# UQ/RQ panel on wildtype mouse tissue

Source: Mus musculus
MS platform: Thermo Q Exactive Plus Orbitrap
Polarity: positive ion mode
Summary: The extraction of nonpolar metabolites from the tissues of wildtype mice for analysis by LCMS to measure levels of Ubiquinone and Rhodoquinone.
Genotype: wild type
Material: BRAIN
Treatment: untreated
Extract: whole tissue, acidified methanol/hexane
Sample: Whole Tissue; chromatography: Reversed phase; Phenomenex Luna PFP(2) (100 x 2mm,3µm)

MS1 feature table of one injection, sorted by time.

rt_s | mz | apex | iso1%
506 | 753.518 | 3.3e4 | -
506 | 737.552 | 2.1e4 | -
506 | 775.447 | 4.0e4 | -
506 | 920.721 | 2.2e4 | -
506 | 748.561 | 2.0e4 | -
506 | 949.555 | 2.5e4 | -
506 | 907.678 | 2.7e4 | -
506 | 917.712 | 2.5e4 | 63
507 | 679.483 | 2.2e4 | -
507 | 949.524 | 3.0e4 | -
508 | 819.588 | 2.0e4 | -
508 | 610.633 | 3.9e4 | -
508 | 638.614 | 2.3e4 | -
508 | 775.440 | 4.0e4 | -
508 | 833.571 | 2.7e4 | -
508 | 687.393 | 4.0e4 | -
508 | 753.528 | 3.4e4 | -
508 | 819.473 | 2.6e4 | -
508 | 758.462 | 2.4e4 | -
509 | 614.491 | 2.1e4 | -
510 | 610.617 | 3.4e4 | -
510 | 919.720 | 2.3e4 | -
510 | 819.612 | 2.2e4 | -
510 | 723.508 | 2.2e4 | -
511 | 748.552 | 2.3e4 | -
511 | 802.488 | 2.2e4 | -
511 | 949.558 | 2.2e4 | -
511 | 845.498 | 2.4e4 | -
512 | 751.533 | 2.3e4 | -
512 | 754.555 | 2.5e4 | -
512 | 835.586 | 3.1e4 | -
512 | 775.573 | 2.6e4 | -
512 | 907.683 | 2.0e4 | 73
513 | 911.716 | 3.1e4 | -
513 | 949.524 | 2.7e4 | 68
513 | 921.746 | 3.4e4 | 53
513 | 897.745 | 2.7e4 | -
513 | 731.422 | 4.7e4 | -
513 | 775.446 | 4.2e4 | -
513 | 891.689 | 2.1e4 | 74
513 | 889.519 | 2.1e4 | -
513 | 910.703 | 2.1e4 | -
513 | 638.616 | 2.5e4 | -
513 | 778.573 | 2.4e4 | 43
514 | 833.572 | 2.8e4 | -
514 | 679.482 | 2.2e4 | -
514 | 754.566 | 2.9e4 | -
514 | 819.588 | 2.0e4 | -
514 | 869.717 | 2.4e4 | -
515 | 758.462 | 2.8e4 | -
515 | 907.687 | 2.6e4 | -
515 | 949.556 | 2.6e4 | -
515 | 937.738 | 2.1e4 | 64
515 | 933.709 | 2.1e4 | -
515 | 883.679 | 2.0e4 | -
515 | 830.565 | 2.0e4 | -
515 | 748.549 | 2.3e4 | -
515 | 935.705 | 2.1e4 | 53
515 | 867.701 | 2.1e4 | -
516 | 891.687 | 2.2e4 | -
516 | 610.632 | 3.7e4 | -
516 | 812.626 | 2.8e4 | -
516 | 731.409 | 2.9e4 | -
517 | 753.523 | 3.3e4 | -
517 | 775.436 | 3.2e4 | -
517 | 737.552 | 2.1e4 | -
517 | 687.398 | 3.3e4 | -
518 | 907.688 | 2.2e4 | -
518 | 910.706 | 2.0e4 | -
518 | 610.617 | 3.3e4 | -
518 | 830.565 | 2.2e4 | -
518 | 658.511 | 2.0e4 | -
518 | 819.475 | 2.6e4 | -
519 | 731.421 | 4.7e4 | -
519 | 775.443 | 4.0e4 | -
519 | 949.523 | 2.9e4 | 64
519 | 729.555 | 2.2e4 | -
520 | 731.412 | 3.6e4 | -
520 | 733.560 | 2.0e4 | -
520 | 748.547 | 2.1e4 | -
520 | 631.638 | 2.0e4 | -
520 | 949.553 | 2.3e4 | -
521 | 797.580 | 4.2e4 | -
521 | 907.674 | 2.8e4 | -
521 | 731.409 | 2.6e4 | -
521 | 753.535 | 2.9e4 | -
522 | 737.543 | 2.0e4 | -
523 | 775.448 | 3.9e4 | 27
523 | 836.576 | 2.0e4 | -
523 | 910.705 | 2.0e4 | -
523 | 621.442 | 3.5e4 | -
523 | 949.525 | 2.9e4 | -
523 | 879.609 | 2.4e4 | 50
523 | 891.698 | 2.1e4 | -
523 | 863.487 | 3.4e4 | -
524 | 731.423 | 3.9e4 | -
524 | 610.619 | 4.3e4 | 36
525 | 635.463 | 2.1e4 | -
525 | 790.512 | 2.7e4 | -
526 | 833.576 | 3.0e4 | -
